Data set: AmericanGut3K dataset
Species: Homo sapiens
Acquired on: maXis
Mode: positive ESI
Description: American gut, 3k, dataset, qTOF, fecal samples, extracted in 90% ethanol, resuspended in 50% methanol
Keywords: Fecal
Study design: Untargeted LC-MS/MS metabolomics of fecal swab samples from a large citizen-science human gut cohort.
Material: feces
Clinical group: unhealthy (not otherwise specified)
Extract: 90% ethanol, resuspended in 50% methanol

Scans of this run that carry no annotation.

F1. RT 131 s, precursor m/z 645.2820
# m/z (Th)	rel. int.
305.1604	1.000
388.2792	0.180
363.1183	0.118
306.1575	0.112
305.1207	0.087
335.0942	0.067
642.5032	0.061
264.1180	0.049
203.1544	0.046
321.1227	0.044
340.1174	0.041
564.7264	0.039
113.0213	0.038
321.1609	0.038
629.2488	0.038
318.1516	0.036
351.6920	0.036
487.1402	0.036

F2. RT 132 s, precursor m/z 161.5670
# m/z (Th)	rel. int.
148.0584	1.000
139.0530	0.607
126.0437	0.481
140.0508	0.160
135.0510	0.157
137.0100	0.129
106.0155	0.093
100.0279	0.084
91.0195	0.073
113.0348	0.073
117.0388	0.073
100.9903	0.066
149.0590	0.066
128.0623	0.064
104.9657	0.058
117.9744	0.055
145.0149	0.047
151.9802	0.038

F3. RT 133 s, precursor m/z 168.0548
# m/z (Th)	rel. int.
168.0552	1.000
139.0523	0.168
148.0573	0.131
84.9601	0.067
126.0429	0.044
155.0489	0.039
141.0526	0.024
149.0598	0.021
132.9812	0.019
125.9857	0.018
133.0326	0.018
163.0244	0.018
145.0172	0.014
109.0269	0.013
143.9948	0.013

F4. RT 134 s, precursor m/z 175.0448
# m/z (Th)	rel. int.
175.0453	1.000
126.0464	0.113
128.1095	0.113
155.0452	0.107
130.0652	0.100
131.0036	0.096
142.0421	0.096
133.0317	0.082
170.9625	0.082
151.9375	0.072
158.0018	0.065
152.9314	0.062

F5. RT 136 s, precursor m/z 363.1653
# m/z (Th)	rel. int.
363.1642	1.000
347.1650	0.359
303.1397	0.093
358.7021	0.084
108.0510	0.076
113.0577	0.063
212.1071	0.063
352.8194	0.061
196.0579	0.059
351.9829	0.059
175.0953	0.055
303.0689	0.053
320.0147	0.053
208.0643	0.049
270.9630	0.049
348.1714	0.046
164.0193	0.042
236.8923	0.042

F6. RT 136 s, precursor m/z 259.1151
# m/z (Th)	rel. int.
259.1144	1.000
241.0358	0.079
201.9977	0.066
86.0938	0.060
242.1226	0.056
193.9880	0.054
223.0441	0.054
127.0363	0.052
257.0953	0.052
234.9469	0.044
151.0733	0.043
223.0283	0.043
246.8878	0.037
225.9610	0.035
236.0861	0.035
222.1361	0.031

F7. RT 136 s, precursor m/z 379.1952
# m/z (Th)	rel. int.
379.1947	1.000
377.1401	0.249
377.2003	0.121
362.2040	0.116
370.9047	0.093
319.1110	0.090
247.0988	0.082
344.1628	0.079
263.9871	0.076
297.0599	0.071
288.9265	0.068
317.1113	0.068
239.0897	0.065
131.9712	0.062
255.0500	0.062
261.1183	0.062
362.1416	0.059
193.9605	0.056

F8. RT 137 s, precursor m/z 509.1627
# m/z (Th)	rel. int.
509.1680	1.000
133.0856	0.151
507.1727	0.115
457.3405	0.109
329.2083	0.104
395.1692	0.102
327.1996	0.096
151.0368	0.094
239.0823	0.094
327.1301	0.086
325.1215	0.083
329.1469	0.083
190.8967	0.081
234.9402	0.081
359.7079	0.081
337.8311	0.078
414.2457	0.078
507.3631	0.076

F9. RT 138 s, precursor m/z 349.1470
# m/z (Th)	rel. int.
349.1449	1.000
260.0072	0.198
275.1145	0.188
347.1766	0.167
85.0318	0.162
341.8269	0.162
260.9570	0.156
87.0434	0.146
335.0159	0.146
201.0776	0.130
227.1911	0.125
253.2756	0.125
261.1309	0.115
282.9115	0.115
347.2328	0.115
217.1036	0.109
239.0300	0.109
303.1073	0.109

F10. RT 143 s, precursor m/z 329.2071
# m/z (Th)	rel. int.
133.0857	1.000
89.0592	0.953
327.2012	0.890
177.1121	0.387
134.0896	0.156
178.1141	0.075
221.1372	0.072
239.1474	0.060
90.0625	0.055
283.1747	0.053
329.2101	0.046
107.0698	0.043

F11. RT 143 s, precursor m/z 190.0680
# m/z (Th)	rel. int.
190.0679	1.000
161.0653	0.406
148.0562	0.182
139.0486	0.109
139.9818	0.075
152.0600	0.070
163.0295	0.067
168.0532	0.067
102.9602	0.058
138.0309	0.044
182.0407	0.043
126.0446	0.037
115.0120	0.036
117.0373	0.034
146.0394	0.034
159.0332	0.028
167.9548	0.027
172.0870	0.026

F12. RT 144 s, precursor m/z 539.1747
# m/z (Th)	rel. int.
539.1740	1.000
419.2250	0.149
349.1146	0.065
530.8770	0.056
537.1587	0.054
321.9379	0.052
396.4636	0.052
396.0961	0.051
477.9932	0.051
441.2422	0.046
534.7429	0.046
446.1031	0.044
460.2110	0.043
537.2254	0.043
131.0065	0.038
223.0615	0.038
365.0229	0.038
410.8446	0.038

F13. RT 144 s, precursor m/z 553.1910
# m/z (Th)	rel. int.
553.1912	1.000
89.0571	0.101
371.2261	0.094
98.9764	0.065
258.8290	0.060
550.3035	0.060
451.7347	0.058
277.0874	0.054
305.0905	0.053
418.1337	0.053
297.1523	0.051
330.1014	0.049
419.2298	0.049
551.2295	0.049
385.1432	0.045
393.0324	0.045
265.1169	0.043
130.0564	0.040

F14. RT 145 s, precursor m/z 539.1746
# m/z (Th)	rel. int.
539.1761	1.000
419.2247	0.170
537.1907	0.091
125.0009	0.043
420.2238	0.040
438.2498	0.040
485.5693	0.038
236.9263	0.036
536.5937	0.035
503.9424	0.033
411.1161	0.032
433.1674	0.032
243.1177	0.031
502.7401	0.031
134.0886	0.030
348.2052	0.030
239.0893	0.029
499.3783	0.029

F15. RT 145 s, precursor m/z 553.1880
# m/z (Th)	rel. int.
553.1887	1.000
371.2263	0.195
384.1826	0.075
195.0659	0.056
335.1464	0.056
546.0238	0.054
551.3249	0.054
488.2083	0.053
538.1573	0.053
181.1237	0.051
291.9804	0.048
531.1376	0.046
450.9932	0.044
535.1439	0.044
178.9994	0.042
551.2690	0.042
428.9881	0.041
433.2054	0.041

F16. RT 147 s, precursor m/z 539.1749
# m/z (Th)	rel. int.
539.1743	1.000
419.2317	0.112
193.0656	0.057
537.2111	0.046
438.2466	0.042
351.0280	0.040
537.1620	0.039
302.1429	0.036
337.1597	0.035
441.8604	0.035
143.0679	0.030
481.0538	0.030
420.2269	0.029
330.9088	0.027
331.1746	0.026
498.9964	0.026
393.2074	0.025
512.9476	0.025

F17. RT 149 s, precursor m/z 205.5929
# m/z (Th)	rel. int.
183.0782	1.000
161.0643	0.636
163.0294	0.387
145.0146	0.208
189.0420	0.169
181.0404	0.124
139.0505	0.118
162.0675	0.095
126.0441	0.087
148.0558	0.087
180.1903	0.070
127.1105	0.063
143.0014	0.063
150.0186	0.062
84.9622	0.058
171.0314	0.056
118.9991	0.055
135.0490	0.045

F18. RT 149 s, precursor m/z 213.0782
# m/z (Th)	rel. int.
213.0775	1.000
147.0390	0.221
182.0622	0.133
191.0653	0.125
178.9877	0.099
139.0480	0.097
89.0646	0.081
114.9497	0.069
203.0240	0.067
204.0855	0.065
176.9820	0.064
114.0118	0.062
97.0643	0.060
138.0320	0.060
190.1382	0.060
174.0708	0.058
190.0658	0.058
124.0152	0.057

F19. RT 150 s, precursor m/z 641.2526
# m/z (Th)	rel. int.
371.2278	1.000
133.0859	0.185
372.2310	0.183
89.0592	0.172
177.1120	0.131
271.0319	0.118
156.0116	0.105
373.2332	0.032

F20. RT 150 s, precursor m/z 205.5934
# m/z (Th)	rel. int.
161.0652	1.000
183.0782	0.925
163.0272	0.245
189.0446	0.138
181.0370	0.121
139.0522	0.113
126.0434	0.112
145.0171	0.104
148.0544	0.087
184.0788	0.066
174.0766	0.055
118.9989	0.049
163.0648	0.042
162.0665	0.042
156.0127	0.040
137.0116	0.037
178.9287	0.033
181.1865	0.031

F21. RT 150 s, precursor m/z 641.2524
# m/z (Th)	rel. int.
371.2280	1.000
133.0857	0.198
372.2318	0.176
89.0595	0.146
177.1130	0.094
271.0315	0.094
156.0120	0.088
373.2319	0.034
221.1381	0.030

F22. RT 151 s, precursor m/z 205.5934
# m/z (Th)	rel. int.
183.0787	1.000
161.0641	0.666
139.0523	0.356
189.0446	0.203
163.0277	0.165
126.0441	0.160
100.9916	0.093
152.1378	0.081
156.0146	0.076
176.1156	0.064
117.0419	0.061
145.0187	0.061
189.9969	0.059
142.9991	0.057
163.9991	0.056
182.0105	0.056
89.0624	0.052
165.1118	0.048

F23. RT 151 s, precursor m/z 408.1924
# m/z (Th)	rel. int.
408.1922	1.000
349.1841	0.523
350.1883	0.092

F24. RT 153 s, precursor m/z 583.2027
# m/z (Th)	rel. int.
583.2005	1.000
463.2565	0.110
239.0854	0.090
567.2798	0.081
243.1266	0.063
565.1981	0.057
221.0860	0.050
263.9538	0.046
364.0836	0.046
419.0640	0.045
555.9061	0.043
541.0682	0.042
168.9086	0.041
481.2324	0.041
581.2166	0.041
221.1367	0.039
474.9570	0.039
102.0587	0.035

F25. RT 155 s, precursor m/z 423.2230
# m/z (Th)	rel. int.
423.2226	1.000
421.1694	0.458
407.1966	0.125
150.0541	0.103
353.0377	0.100
171.1048	0.097
399.0481	0.090
115.9788	0.087
173.1142	0.081
405.0804	0.078
415.6660	0.078
125.0267	0.075
293.0156	0.075
363.0968	0.075
394.2210	0.075
391.1967	0.072
219.0114	0.069
284.2594	0.069

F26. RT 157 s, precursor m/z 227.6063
# m/z (Th)	rel. int.
205.0917	1.000
183.0792	0.468
207.0537	0.432
161.0654	0.399
189.0449	0.139
145.0176	0.132
163.0289	0.102
148.0581	0.097
174.0744	0.092
196.0832	0.088
139.0503	0.083
181.0390	0.076
225.0673	0.070
89.0591	0.057
206.0987	0.041
152.0636	0.033

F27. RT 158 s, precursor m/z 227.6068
# m/z (Th)	rel. int.
205.0912	1.000
161.0653	0.463
183.0768	0.386
163.0292	0.302
207.0533	0.246
181.0385	0.145
174.0742	0.119
139.0517	0.115
189.0410	0.109
145.0189	0.097
153.0698	0.070
225.0636	0.063
135.0500	0.057
148.0586	0.055
126.0432	0.055
149.0249	0.044
182.9394	0.044
185.9022	0.044

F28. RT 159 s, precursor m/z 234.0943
# m/z (Th)	rel. int.
234.0946	1.000
183.0758	0.273
161.0677	0.214
205.0903	0.146
212.0798	0.082
182.0595	0.069
181.0623	0.064
220.9666	0.057
151.0012	0.052
139.0530	0.050
207.0545	0.049
127.0101	0.048
165.0290	0.046
155.0483	0.045
147.0374	0.043
190.0735	0.043
207.0936	0.043
133.0164	0.038

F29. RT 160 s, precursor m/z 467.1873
# m/z (Th)	rel. int.
465.1937	1.000
467.1839	0.339
407.1902	0.163

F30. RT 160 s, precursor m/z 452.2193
# m/z (Th)	rel. int.
452.2186	1.000
393.2110	0.386
394.2116	0.144
345.1528	0.022
395.2153	0.020

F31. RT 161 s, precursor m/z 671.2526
# m/z (Th)	rel. int.
671.2524	1.000
319.0157	0.119
669.2910	0.119
551.3019	0.104
446.4883	0.101
572.5325	0.101
197.1286	0.094
252.1195	0.094
89.0593	0.091
604.0563	0.091
642.1883	0.088
368.9275	0.085
162.9193	0.082
511.2623	0.082
517.1479	0.082
570.3038	0.082
309.1529	0.079
553.3193	0.079

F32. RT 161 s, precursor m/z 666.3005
# m/z (Th)	rel. int.
569.3133	1.000
570.3174	0.388
663.2875	0.108
426.1916	0.098
551.3145	0.095
503.3041	0.083
571.3163	0.083
323.1759	0.081
180.1081	0.077
359.2409	0.066
347.1437	0.064
445.1834	0.062
543.4622	0.062
624.2862	0.062
651.0255	0.062
398.9559	0.060
261.1277	0.058
276.1132	0.058

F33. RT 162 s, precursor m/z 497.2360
# m/z (Th)	rel. int.
497.2355	1.000
495.2409	0.391

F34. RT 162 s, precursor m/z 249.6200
# m/z (Th)	rel. int.
227.1048	1.000
207.0535	0.371
161.0648	0.367
205.0918	0.290
233.0707	0.203
183.0786	0.197
163.0276	0.193
196.0910	0.123
189.0422	0.119
206.0921	0.079
139.0508	0.070
174.0724	0.070
89.0588	0.064
152.0626	0.059
181.0383	0.050
205.0356	0.048
225.0610	0.047
145.0191	0.035

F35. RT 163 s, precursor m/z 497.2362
# m/z (Th)	rel. int.
497.2350	1.000
495.2419	0.554

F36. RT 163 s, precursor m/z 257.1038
# m/z (Th)	rel. int.
257.1037	1.000
147.0386	0.264
160.0441	0.261
204.0722	0.259
205.0163	0.243
182.0580	0.205
249.0401	0.168
89.0568	0.090
138.0332	0.068
160.9882	0.068
235.0886	0.066
146.0417	0.050
174.0719	0.047
167.9807	0.045
222.0166	0.043
252.9462	0.043
248.0526	0.040
203.0027	0.039

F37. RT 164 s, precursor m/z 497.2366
# m/z (Th)	rel. int.
495.2416	1.000
497.2387	0.188
437.2360	0.098

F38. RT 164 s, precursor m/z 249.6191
# m/z (Th)	rel. int.
227.1047	1.000
205.0923	0.443
207.0550	0.423
145.0144	0.239
189.0460	0.213
183.0785	0.206
161.0665	0.191
233.0705	0.191
163.0307	0.182
89.0593	0.131
174.0742	0.115
181.0365	0.071
196.0842	0.069
126.0454	0.059
211.7607	0.057
139.0516	0.054
119.0004	0.053
234.0791	0.049

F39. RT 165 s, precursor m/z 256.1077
# m/z (Th)	rel. int.
256.1084	1.000
183.0760	0.197
205.0932	0.137
181.0597	0.096
139.0506	0.086
179.0022	0.084
160.0483	0.081
207.0509	0.076
177.0475	0.060
204.0718	0.056
151.0226	0.054
161.0643	0.051
248.0381	0.051
173.9921	0.048
162.0732	0.045
117.0368	0.044
169.0522	0.044
235.0913	0.043

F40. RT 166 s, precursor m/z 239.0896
# m/z (Th)	rel. int.
239.0878	1.000
237.1581	0.114
186.9886	0.095
231.0649	0.095
197.1007	0.079
137.0980	0.062
133.0862	0.057
208.8586	0.057
234.0299	0.055
135.1108	0.050
165.1175	0.045
156.9770	0.040

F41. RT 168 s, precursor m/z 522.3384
# m/z (Th)	rel. int.
503.3062	1.000
520.3327	0.876
133.0858	0.424
89.0592	0.403
504.3099	0.216
177.1122	0.197
271.1304	0.091
221.1384	0.070
505.3106	0.052
522.3402	0.049
265.1658	0.037
459.2801	0.030

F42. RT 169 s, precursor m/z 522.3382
# m/z (Th)	rel. int.
503.3059	1.000
520.3326	0.896
133.0856	0.430
89.0591	0.423
177.1123	0.221
504.3098	0.208
221.1382	0.052
522.3417	0.048
505.3143	0.039
265.1637	0.038
271.1322	0.037
309.1902	0.036
134.0889	0.033
459.2808	0.032

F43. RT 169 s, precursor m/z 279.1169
# m/z (Th)	rel. int.
279.1130	1.000
147.0406	0.466
160.0457	0.437
182.0620	0.373
249.0443	0.312
89.0580	0.280
227.1054	0.230
146.0400	0.210
138.0335	0.187
225.1018	0.166
181.0637	0.160
256.1072	0.160
131.1346	0.157
235.0901	0.155
206.0164	0.152
249.1297	0.149
205.0172	0.146
196.0872	0.143

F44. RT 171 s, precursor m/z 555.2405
# m/z (Th)	rel. int.
553.2455	1.000
555.2430	0.417
495.2398	0.181
437.2399	0.059

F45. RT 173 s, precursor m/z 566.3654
# m/z (Th)	rel. int.
564.3591	1.000
547.3323	0.688
133.0858	0.330
89.0591	0.312
548.3356	0.163
177.1120	0.144
566.3649	0.060
221.1402	0.049
549.3372	0.042
293.1454	0.036

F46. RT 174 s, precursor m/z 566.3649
# m/z (Th)	rel. int.
564.3588	1.000
547.3323	0.676
133.0859	0.356
89.0592	0.319
548.3351	0.173
177.1118	0.144
566.3652	0.057
221.1378	0.052
549.3381	0.042
265.1639	0.031

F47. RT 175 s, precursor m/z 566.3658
# m/z (Th)	rel. int.
564.3594	1.000
547.3326	0.708
133.0858	0.321
89.0593	0.300
177.1130	0.171
548.3359	0.155
566.3647	0.063
221.1382	0.046
549.3384	0.038

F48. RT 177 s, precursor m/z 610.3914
# m/z (Th)	rel. int.
608.3847	1.000
591.3576	0.453
133.0858	0.270
89.0591	0.242
592.3622	0.146
177.1130	0.115
610.3893	0.062
221.1384	0.032

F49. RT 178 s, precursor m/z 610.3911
# m/z (Th)	rel. int.
608.3854	1.000
591.3583	0.458
133.0858	0.287
89.0594	0.260
592.3621	0.138
177.1125	0.121
610.3900	0.068
593.3652	0.031

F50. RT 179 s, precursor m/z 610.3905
# m/z (Th)	rel. int.
608.3855	1.000
591.3586	0.448
133.0858	0.293
89.0593	0.261
592.3597	0.115
177.1125	0.108
610.3916	0.069
593.3640	0.032

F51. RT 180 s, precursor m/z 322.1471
# m/z (Th)	rel. int.
322.1479	1.000
271.1235	0.102
160.0488	0.083
133.0835	0.079
190.0675	0.078
233.0689	0.074
226.0833	0.073
224.8291	0.071
277.0901	0.071
147.0374	0.068
152.0573	0.063
171.1360	0.063
275.0891	0.061
189.0480	0.060
251.0798	0.057
276.0728	0.051
256.1041	0.050
148.0601	0.049

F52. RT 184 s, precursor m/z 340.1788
# m/z (Th)	rel. int.
340.1795	1.000
338.1723	0.055
144.0812	0.014
166.0944	0.013
133.0816	0.013
188.1038	0.013
293.1199	0.010
178.1164	0.009
251.0825	0.009
101.0618	0.009
337.6700	0.008
336.9270	0.006
304.8137	0.006
175.0968	0.006
189.0460	0.005
296.1452	0.005
335.9981	0.005
159.0291	0.005

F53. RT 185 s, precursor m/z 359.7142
# m/z (Th)	rel. int.
89.0596	1.000
133.0848	0.835
166.0889	0.552
144.0773	0.492
188.1039	0.427
351.2036	0.349
210.1160	0.319
177.1086	0.295
240.1131	0.197
337.1720	0.185
254.1432	0.167
207.0540	0.164
221.1352	0.143
189.0440	0.123
251.0810	0.122
163.0260	0.111
232.1285	0.108
321.1236	0.103

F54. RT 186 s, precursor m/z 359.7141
# m/z (Th)	rel. int.
89.0592	1.000
144.0772	0.531
188.1033	0.481
166.0902	0.472
133.0856	0.429
351.1976	0.249
277.0963	0.221
177.1126	0.215
337.1694	0.213
210.1156	0.175
251.0818	0.163
207.0552	0.145
232.1293	0.143
351.6989	0.139
240.1141	0.126
233.0705	0.116
315.1570	0.089
163.0282	0.084

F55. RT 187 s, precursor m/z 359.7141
# m/z (Th)	rel. int.
89.0593	1.000
133.0855	0.823
144.0770	0.572
166.0917	0.473
188.1043	0.438
351.2057	0.420
177.1117	0.370
210.1167	0.249
337.1709	0.246
251.0790	0.238
221.1347	0.182
232.1297	0.170
207.0519	0.149
277.0962	0.148
337.6707	0.134
352.1996	0.124
233.0688	0.124
283.1743	0.101

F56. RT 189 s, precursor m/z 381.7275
# m/z (Th)	rel. int.
133.0848	1.000
89.0589	0.876
188.1021	0.545
373.2176	0.523
144.0783	0.507
166.0900	0.488
210.1159	0.450
177.1120	0.425
251.0815	0.235
359.1835	0.231
232.1320	0.212
373.7168	0.193
254.1446	0.140
233.0699	0.121
277.0946	0.116
196.0860	0.110
262.1234	0.106
221.1368	0.102

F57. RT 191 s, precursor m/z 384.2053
# m/z (Th)	rel. int.
384.2057	1.000
89.0594	0.071
144.0752	0.049
381.7028	0.041
166.0890	0.041
382.1981	0.036
188.1064	0.034
133.0867	0.031
232.1322	0.026
373.7182	0.025
177.1114	0.019
373.2152	0.017
107.0682	0.010
382.6956	0.009
218.0928	0.009
221.1345	0.009
210.1149	0.009
254.1439	0.008

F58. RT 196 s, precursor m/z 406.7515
# m/z (Th)	rel. int.
133.0858	1.000
89.0592	0.833
177.1123	0.539
102.0670	0.199
155.0987	0.197
80.0541	0.183
124.0820	0.182
199.1257	0.182
221.1379	0.163
146.0939	0.135
164.1037	0.092
134.0909	0.078
87.0425	0.065
111.0731	0.054
90.0617	0.051
142.0912	0.044
131.0680	0.043
243.1520	0.042

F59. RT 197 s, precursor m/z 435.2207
# m/z (Th)	rel. int.
435.2227	1.000
89.0567	0.127
432.7186	0.101
433.2272	0.070
166.0907	0.061
133.0858	0.049
188.1079	0.049
275.1107	0.048
177.1117	0.047
103.0393	0.045
251.0779	0.043
257.1133	0.041
418.1410	0.041
239.1191	0.040
131.0634	0.037
147.0627	0.037
195.0956	0.037
240.1142	0.034

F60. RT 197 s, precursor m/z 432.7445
# m/z (Th)	rel. int.
89.0595	1.000
166.0894	0.770
210.1168	0.690
424.2272	0.649
133.0847	0.568
103.0377	0.473
188.1070	0.392
431.1963	0.383
232.1312	0.369
261.1418	0.311
177.1107	0.293
432.7448	0.270
243.1568	0.266
291.1296	0.266
173.0786	0.252
193.1197	0.239
233.0732	0.234
430.2516	0.225

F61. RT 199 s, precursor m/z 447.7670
# m/z (Th)	rel. int.
133.0853	1.000
89.0591	0.733
439.2529	0.653
188.1030	0.629
166.0896	0.615
177.1122	0.467
210.1171	0.442
232.1303	0.281
144.0777	0.265
439.7531	0.162
428.2592	0.146
276.1590	0.125
221.1387	0.118
254.1433	0.113
436.7758	0.113
265.1632	0.103
102.0668	0.089
417.2493	0.086

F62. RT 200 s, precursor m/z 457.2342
# m/z (Th)	rel. int.
457.2343	1.000
133.0846	0.468
177.1129	0.416
89.0596	0.345
217.1030	0.106
221.1363	0.106
166.0901	0.097
103.0440	0.076
450.2762	0.076
90.0632	0.075
239.1211	0.074
243.1464	0.065
446.2466	0.062
188.0986	0.057
102.0686	0.051
437.2456	0.050
455.2289	0.050
265.1631	0.047

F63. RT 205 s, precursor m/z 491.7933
# m/z (Th)	rel. int.
89.0588	1.000
133.0858	0.980
177.1127	0.701
232.1299	0.562
483.2832	0.546
188.1002	0.378
221.1389	0.314
166.0901	0.257
483.7848	0.223
144.0750	0.211
276.1578	0.211
210.1186	0.206
480.8015	0.170
191.0923	0.152
243.1594	0.152
103.0368	0.139
472.2853	0.138
193.0461	0.119

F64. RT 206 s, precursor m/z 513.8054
# m/z (Th)	rel. int.
133.0850	1.000
89.0591	0.510
177.1138	0.488
505.2927	0.446
232.1296	0.321
505.7923	0.281
254.1450	0.265
210.1202	0.260
188.1030	0.251
513.8069	0.233
166.0916	0.203
144.0779	0.158
276.1549	0.134
80.0552	0.128
483.2771	0.083
221.1388	0.079
502.8161	0.067
178.1155	0.062

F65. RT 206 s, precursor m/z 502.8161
# m/z (Th)	rel. int.
89.0597	1.000
133.0854	0.953
501.2630	0.538
177.1122	0.524
221.1380	0.390
188.1051	0.292
166.0892	0.205
144.0780	0.164
210.1176	0.144
175.0954	0.130
155.0986	0.119
199.1249	0.096
243.1515	0.093
232.1318	0.090
131.0719	0.080
254.1425	0.069
117.0882	0.053
494.3040	0.052

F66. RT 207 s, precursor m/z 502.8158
# m/z (Th)	rel. int.
133.0857	1.000
89.0593	0.942
177.1129	0.567
501.2604	0.448
166.0907	0.275
188.1033	0.239
144.0773	0.238
221.1382	0.205
243.1522	0.187
210.1150	0.147
265.1671	0.146
199.1242	0.140
232.1301	0.127
134.0885	0.111
87.0424	0.088
254.1407	0.085
283.1779	0.074
102.0684	0.073

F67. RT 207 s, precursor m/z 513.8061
# m/z (Th)	rel. int.
505.2958	1.000
89.0583	0.953
188.1034	0.699
133.0856	0.582
505.7998	0.376
177.1120	0.365
232.1286	0.253
254.1411	0.243
166.0878	0.241
506.3019	0.200
276.1559	0.196
502.8203	0.191
210.1178	0.160
144.0772	0.146
251.0824	0.146
243.1519	0.112
178.1152	0.109
124.0781	0.101

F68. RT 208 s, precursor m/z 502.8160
# m/z (Th)	rel. int.
89.0591	1.000
133.0852	0.550
177.1113	0.410
144.0774	0.281
501.2639	0.260
221.1386	0.211
188.1042	0.203
166.0923	0.196
146.0932	0.144
131.0716	0.131
232.1304	0.131
87.0415	0.122
124.0816	0.120
175.0964	0.118
265.1649	0.117
254.1481	0.109
103.0346	0.089
261.1376	0.087

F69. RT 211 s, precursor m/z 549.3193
# m/z (Th)	rel. int.
133.0858	1.000
89.0589	0.846
177.1122	0.597
188.1035	0.313
210.1176	0.281
221.1382	0.245
232.1295	0.244
166.0899	0.235
254.1439	0.207
144.0766	0.177
549.3130	0.149
199.1233	0.131
276.1571	0.120
265.1640	0.107
546.8438	0.089
175.0991	0.084
134.0887	0.081
547.3386	0.076

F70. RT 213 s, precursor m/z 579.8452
# m/z (Th)	rel. int.
579.8428	1.000
133.0853	0.774
571.3317	0.578
89.0589	0.382
571.8365	0.341
177.1113	0.325
569.3565	0.195
568.8491	0.181
210.1159	0.140
254.1490	0.123
572.3417	0.121
166.0900	0.120
188.1037	0.118
577.8684	0.110
221.1405	0.109
276.1547	0.107
577.3693	0.099
144.0768	0.096

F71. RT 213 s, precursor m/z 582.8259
# m/z (Th)	rel. int.
582.8253	1.000
579.8408	0.352
580.3479	0.234
133.0855	0.220
571.3336	0.213
89.0606	0.161
177.1119	0.137
571.8378	0.120
254.1423	0.098
144.0783	0.087
579.3176	0.084
298.1663	0.071
572.3353	0.068
580.8539	0.064
166.0929	0.059
276.1598	0.052
232.1299	0.052
193.0517	0.045

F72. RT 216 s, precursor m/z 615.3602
# m/z (Th)	rel. int.
89.0591	1.000
133.0858	0.845
177.1119	0.524
166.0918	0.298
232.1297	0.278
210.1177	0.209
188.1033	0.206
221.1411	0.193
199.1249	0.185
254.1429	0.163
613.3868	0.155
612.3304	0.154
611.8267	0.130
134.0892	0.125
615.3582	0.120
276.1588	0.112
243.1527	0.104
265.1672	0.099

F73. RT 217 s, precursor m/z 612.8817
# m/z (Th)	rel. int.
133.0858	1.000
89.0590	0.818
611.3275	0.639
177.1117	0.548
221.1357	0.300
166.0905	0.242
188.1031	0.219
612.8846	0.175
199.1246	0.169
210.1183	0.167
232.1302	0.128
134.0871	0.099
144.0772	0.089
254.1469	0.085
117.0922	0.081
317.7048	0.081
604.3657	0.078
309.1927	0.076

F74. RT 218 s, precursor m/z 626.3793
# m/z (Th)	rel. int.
623.0305	1.000
133.0855	0.516
89.0594	0.514
177.1121	0.447
624.0315	0.304
221.1384	0.274
623.8763	0.211
199.1262	0.189
624.3804	0.170
615.3573	0.114
243.1539	0.114
624.8762	0.094
265.1676	0.063
87.0428	0.062
541.0045	0.058
155.0990	0.058
245.9367	0.054
615.8574	0.054
